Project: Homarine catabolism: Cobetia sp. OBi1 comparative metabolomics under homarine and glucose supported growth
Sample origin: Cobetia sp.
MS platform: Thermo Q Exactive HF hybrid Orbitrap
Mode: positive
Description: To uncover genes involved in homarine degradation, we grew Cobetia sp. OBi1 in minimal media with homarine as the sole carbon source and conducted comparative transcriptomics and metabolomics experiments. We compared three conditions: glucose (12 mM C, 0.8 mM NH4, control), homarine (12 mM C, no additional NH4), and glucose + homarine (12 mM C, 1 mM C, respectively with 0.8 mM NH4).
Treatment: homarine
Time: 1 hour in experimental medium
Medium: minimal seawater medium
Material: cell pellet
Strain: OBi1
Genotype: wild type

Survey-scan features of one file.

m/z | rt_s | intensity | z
124.100 | 958 | 1.1e5 | -
115.087 | 958 | 9.8e4 | -
105.043 | 959 | 1.7e5 | 1
161.092 | 986 | 6.5e5 | -
196.108 | 986 | 5.9e5 | -
138.055 | 987 | 1.9e7 | 1
143.082 | 987 | 1.2e6 | -
94.066 | 987 | 5.8e5 | 1
162.076 | 987 | 4.8e5 | -
159.077 | 987 | 3.7e5 | -
141.074 | 987 | 2.4e5 | -
144.066 | 987 | 2.1e5 | -
148.061 | 987 | 1.1e5 | -
138.055 | 998 | 6.8e6 | 1
143.082 | 998 | 5.0e5 | -
161.092 | 998 | 3.2e5 | -
162.076 | 998 | 2.7e5 | -
196.108 | 998 | 2.2e5 | -
159.077 | 998 | 1.6e5 | -
144.066 | 1000 | 1.1e5 | -
112.062 | 1002 | 1.4e5 | -
215.093 | 1003 | 2.4e5 | 1
138.055 | 1005 | 1.1e7 | 1
143.082 | 1005 | 7.7e5 | -
161.092 | 1005 | 4.5e5 | -
196.108 | 1005 | 3.8e5 | -
162.076 | 1005 | 3.6e5 | -
159.077 | 1005 | 2.5e5 | -
60.065 | 1005 | 1.8e5 | -
141.074 | 1005 | 1.3e5 | -
144.066 | 1005 | 1.2e5 | -
246.181 | 1014 | 4.1e6 | 1
268.163 | 1014 | 1.0e5 | -
229.155 | 1015 | 1.4e5 | 1
138.055 | 1055 | 8.6e6 | 1
143.082 | 1055 | 5.7e5 | -
161.092 | 1055 | 3.4e5 | -
196.108 | 1055 | 2.6e5 | -
142.939 | 1055 | 1.1e5 | -
144.066 | 1055 | 9.3e4 | -
257.933 | 1057 | 1.6e5 | -
118.066 | 1063 | 5.0e5 | -
147.113 | 1084 | 2.7e5 | -
130.086 | 1084 | 1.2e5 | -
112.062 | 1098 | 1.3e5 | -
178.986 | 1099 | 9.9e4 | 1
175.119 | 1131 | 6.8e5 | 1
185.127 | 1134 | 6.3e6 | -
184.124 | 1135 | 2.5e5 | -
207.109 | 1137 | 1.8e5 | -
62.061 | 1140 | 1.5e5 | -
138.055 | 1142 | 1.1e7 | 1
143.082 | 1142 | 1.5e6 | -
161.092 | 1142 | 4.3e5 | -
162.076 | 1142 | 3.4e5 | -
159.077 | 1142 | 3.4e5 | -
196.108 | 1142 | 3.3e5 | -
94.066 | 1142 | 3.3e5 | -
144.066 | 1142 | 1.4e5 | -
164.921 | 1142 | 1.1e5 | -
118.066 | 1143 | 5.1e5 | -
138.055 | 1156 | 1.2e6 | 1
143.082 | 1156 | 2.6e5 | -
118.065 | 1161 | 5.3e5 | -
231.116 | 1161 | 4.4e5 | -
163.133 | 1161 | 1.3e5 | 1
171.149 | 1161 | 1.3e5 | -
118.066 | 1178 | 4.9e5 | -
255.098 | 1185 | 2.7e5 | 1
123.056 | 1186 | 2.2e5 | -
138.055 | 1190 | 5.0e5 | 1
143.082 | 1190 | 1.0e5 | -
118.066 | 1215 | 5.5e5 | -
112.062 | 1215 | 1.7e5 | -
149.023 | 1263 | 1.8e5 | -
118.065 | 1264 | 5.6e5 | -
112.062 | 1264 | 1.5e5 | -
138.055 | 1266 | 2.4e5 | 1
144.982 | 1267 | 2.3e6 | -
114.092 | 1267 | 1.8e5 | -
146.980 | 1268 | 1.0e6 | -
177.055 | 1301 | 9.5e4 | -
139.018 | 1309 | 4.1e5 | -
123.041 | 1309 | 3.1e5 | -
138.055 | 1315 | 2.3e6 | 1
143.082 | 1315 | 9.8e5 | 1
118.066 | 1315 | 5.6e5 | -
159.077 | 1315 | 1.7e5 | -
61.040 | 1318 | 1.7e5 | -
